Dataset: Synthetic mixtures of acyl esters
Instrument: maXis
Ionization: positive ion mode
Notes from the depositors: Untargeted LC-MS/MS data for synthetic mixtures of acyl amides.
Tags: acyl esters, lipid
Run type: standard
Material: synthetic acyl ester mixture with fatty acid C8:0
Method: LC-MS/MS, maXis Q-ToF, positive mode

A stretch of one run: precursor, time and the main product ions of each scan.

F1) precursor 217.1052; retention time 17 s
159.0081 3
158.0192 3
154.9803 5
147.0048 27
146.0072 100

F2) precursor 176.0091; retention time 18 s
159.0075 15
154.9671 3
152.9890 12
148.1127 4
148.0022 5
147.0061 22
146.0069 100

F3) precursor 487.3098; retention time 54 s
374.2793 5
373.2763 11
357.2693 4
356.2651 34
355.2635 100
337.2540 4
319.2438 7
261.1868 5
259.1715 5
254.2067 3
245.1555 6
241.1924 4
227.1806 3
214.1669 3
213.1633 3
199.1503 3
159.1188 4
145.1022 8

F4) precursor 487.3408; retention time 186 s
487.3397 100
436.3087 5

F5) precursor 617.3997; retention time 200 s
558.0166 15
540.0079 50
477.9889 16
475.9943 8
457.9801 3
455.9837 5
415.9753 6
413.9792 9
398.9633 3
393.9725 9
351.9583 3
347.2052 3
332.1897 15
331.1863 62
329.1691 3
190.0910 13
189.0867 100
187.0696 8

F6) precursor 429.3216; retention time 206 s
429.3189 100
427.2679 6
324.3212 6

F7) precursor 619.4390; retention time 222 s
619.4387 18
558.0150 17
541.0103 4
540.0059 49
477.9902 18
475.9934 11
457.9836 4
455.9872 10
415.9717 6
413.9768 6
393.9689 7
375.2077 4
351.9591 4
331.9525 4
324.2245 3
323.2193 100
157.1219 3
145.1220 4

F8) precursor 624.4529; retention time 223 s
622.0290 74
558.0157 3
540.0062 10
477.9875 3
325.2248 3
324.2228 19
323.2198 100

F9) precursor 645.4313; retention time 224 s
349.2112 2
347.2068 3
346.2048 15
345.2020 59
201.0866 6
190.0897 11
189.0859 100

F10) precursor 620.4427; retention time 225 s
620.4404 10
558.0176 37
541.0093 16
540.0061 100
477.9896 43
475.9931 21
457.9810 4
455.9885 19
415.9724 17
413.9753 14
393.9721 20
353.9566 8
351.9600 8
333.9503 5
331.9545 10
323.2180 8
289.9429 6
269.9362 5

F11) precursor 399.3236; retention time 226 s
357.2765 100
275.2030 40
247.1687 30
221.1523 23
215.1793 80
207.1369 45
201.1636 84
189.1632 29
187.1510 32
175.1479 49
161.1312 73
149.1310 84
147.1157 58
145.0996 29

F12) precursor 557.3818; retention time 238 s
557.3816 100
465.2516 2
447.2424 2
432.2789 2
431.2784 7
429.2313 2
415.2731 4
414.2703 25
413.2666 95
356.2682 2
355.2640 6

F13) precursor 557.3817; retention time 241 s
557.3812 100
431.2787 7
415.2732 7
414.2691 23
413.2685 72
237.1112 4

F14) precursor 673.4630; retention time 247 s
360.2228 12
359.2185 67
269.1387 3
217.1201 3
215.1040 6
203.1029 3
189.0865 100
161.0559 8

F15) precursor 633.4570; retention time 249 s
633.4556 100
631.4313 4
319.1853 4

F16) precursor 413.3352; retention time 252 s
411.3059 37
376.3257 39
353.1783 36
339.2697 47
321.2564 36
263.2007 34
229.1975 44
215.1755 39
201.1640 53
189.1610 41
189.1231 45
175.1473 100
163.1515 56
161.1332 72
159.1185 39
149.1292 62
147.1162 95
145.1014 44

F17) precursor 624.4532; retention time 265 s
622.0297 100
558.0181 4
540.0063 14
477.9876 5
475.9952 3
413.9762 2
393.9711 4

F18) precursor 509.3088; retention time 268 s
509.3089 100
403.2384 11
396.2456 13
395.2403 43
385.2224 10
366.1960 10
365.1935 34
363.2077 7
281.1729 33
259.1211 14
252.1305 7
251.1260 52
241.1113 25
237.1012 17
223.1002 11
219.0916 14
183.0690 7
145.1210 13

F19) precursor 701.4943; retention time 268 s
374.2364 17
373.2326 100
229.1170 7
190.0892 8
189.0862 97

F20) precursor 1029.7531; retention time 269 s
375.2380 3
374.2363 20
373.2333 100
189.0860 22

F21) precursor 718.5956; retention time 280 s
716.9584 11
716.4567 17
391.2444 6
379.2969 29
378.2998 85
364.2922 20
363.2874 100
347.3116 6
337.2066 6
267.1284 6
181.0845 6

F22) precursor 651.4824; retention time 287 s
649.4444 8
469.3351 4
356.2687 14
355.2660 34
339.2265 4
339.1385 3
338.2414 21
337.2345 100
259.1796 4
254.1991 4
245.1576 4
227.1455 3
181.0875 5

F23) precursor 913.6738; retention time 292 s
574.4064 2
573.4077 11
572.4016 45
571.3979 100
455.2240 2
428.2870 4
427.2840 16
369.2745 3
369.1777 4
367.2168 2
367.1688 5
365.1895 2
311.1476 2
197.0747 2

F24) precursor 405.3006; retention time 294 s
262.2148 100
250.1815 48
201.1684 34
147.1153 30

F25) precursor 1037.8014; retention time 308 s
684.5118 10
683.5062 41
682.5015 100
679.4521 2
597.4125 4
585.4028 2
538.3852 4
394.2729 3
358.2861 4
357.2795 19

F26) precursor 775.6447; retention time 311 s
424.3087 7
423.3092 100
421.3442 18
420.3451 76
401.2660 14
381.1885 7
379.2109 5
379.1724 9
379.1462 5
377.1880 6
329.1552 5
319.1510 6
226.9166 9
213.1830 24
196.1805 7
195.1743 60
177.1630 28
145.1227 11

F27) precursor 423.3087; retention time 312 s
423.3096 32
421.3472 66
420.3450 100
363.2884 3
237.1090 4
181.0855 2

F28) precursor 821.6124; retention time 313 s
523.3254 3
465.3146 4
425.2042 2
424.3104 5
423.3088 16
423.2021 3
422.3526 12
421.3499 44
420.3448 100

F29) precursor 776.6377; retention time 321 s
775.0034 10
774.4987 15
452.8030 3
451.3393 4
437.2851 8
435.3562 4
408.3170 26
407.3131 100
407.2503 4
393.3159 6
392.3157 27
365.2696 8

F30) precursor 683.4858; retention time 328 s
683.4850 100
542.3508 1
541.3542 3
540.3741 12
539.3695 38
437.3033 1
429.2299 1
396.2635 3
395.2553 19
357.2650 4
356.2696 4
355.2646 6
338.2545 1
267.1213 1
239.0858 1
193.0829 1
167.1092 1
